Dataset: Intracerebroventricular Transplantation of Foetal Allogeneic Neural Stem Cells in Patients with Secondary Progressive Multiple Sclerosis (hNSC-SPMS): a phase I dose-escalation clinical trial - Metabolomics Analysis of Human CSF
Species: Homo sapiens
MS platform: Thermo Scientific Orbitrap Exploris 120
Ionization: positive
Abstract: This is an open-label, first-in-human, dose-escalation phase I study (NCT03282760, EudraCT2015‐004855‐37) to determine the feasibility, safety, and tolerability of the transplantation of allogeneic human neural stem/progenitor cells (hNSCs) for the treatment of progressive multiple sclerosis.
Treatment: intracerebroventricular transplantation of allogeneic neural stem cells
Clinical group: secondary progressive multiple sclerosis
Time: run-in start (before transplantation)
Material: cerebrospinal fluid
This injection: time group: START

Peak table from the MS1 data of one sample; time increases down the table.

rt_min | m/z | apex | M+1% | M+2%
0.64 | 156.0421 | 1.2e5 | - | -
0.64 | 106.0265 | 1.1e5 | - | -
0.65 | 880.8190 | 7.2e5 | 21 | -
0.65 | 718.8379 | 6.7e5 | - | -
0.65 | 941.3217 | 6.3e5 | 15 | -
0.65 | 692.3678 | 6.2e5 | 83 | -
0.65 | 424.8972 | 6.1e5 | - | -
0.65 | 733.8479 | 6.1e5 | - | -
0.65 | 835.8290 | 6.0e5 | - | -
0.65 | 191.0767 | 5.9e5 | - | -
0.65 | 801.8352 | 5.5e5 | 30 | -
0.65 | 492.8842 | 5.1e5 | - | -
0.65 | 930.3238 | 4.4e5 | 117 | -
0.65 | 628.8587 | 4.2e5 | - | -
0.65 | 903.8165 | 3.3e5 | - | -
0.65 | 745.3459 | 3.2e5 | - | -
0.65 | 665.8611 | 3.1e5 | - | -
0.65 | 937.8102 | 2.9e5 | - | -
0.65 | 244.9236 | 2.7e5 | - | -
0.65 | 608.8690 | 2.5e5 | - | -
0.65 | 441.1886 | 2.4e5 | - | -
0.65 | 813.8335 | 2.2e5 | - | -
0.65 | 178.0586 | 2.1e5 | - | -
0.65 | 166.0475 | 1.8e5 | - | -
0.65 | 915.8153 | 1.8e5 | - | -
0.65 | 575.1055 | 1.8e5 | - | -
0.65 | 756.8446 | 1.7e5 | - | -
0.65 | 599.0018 | 1.6e5 | - | -
0.65 | 467.1020 | 1.4e5 | - | -
0.65 | 666.9890 | 1.3e5 | - | -
0.65 | 120.9874 | 1.2e5 | - | -
0.65 | 965.3182 | 1.2e5 | - | -
0.65 | 493.2023 | 1.1e5 | - | -
0.65 | 293.1512 | 9.5e4 | - | -
0.65 | 135.0029 | 6.9e5 | - | -
0.65 | 270.9777 | 6.7e5 | - | -
0.65 | 220.9345 | 6.5e5 | - | -
0.65 | 174.9380 | 5.2e5 | - | -
0.65 | 365.1935 | 4.4e5 | - | -
0.65 | 411.0938 | 3.8e5 | - | -
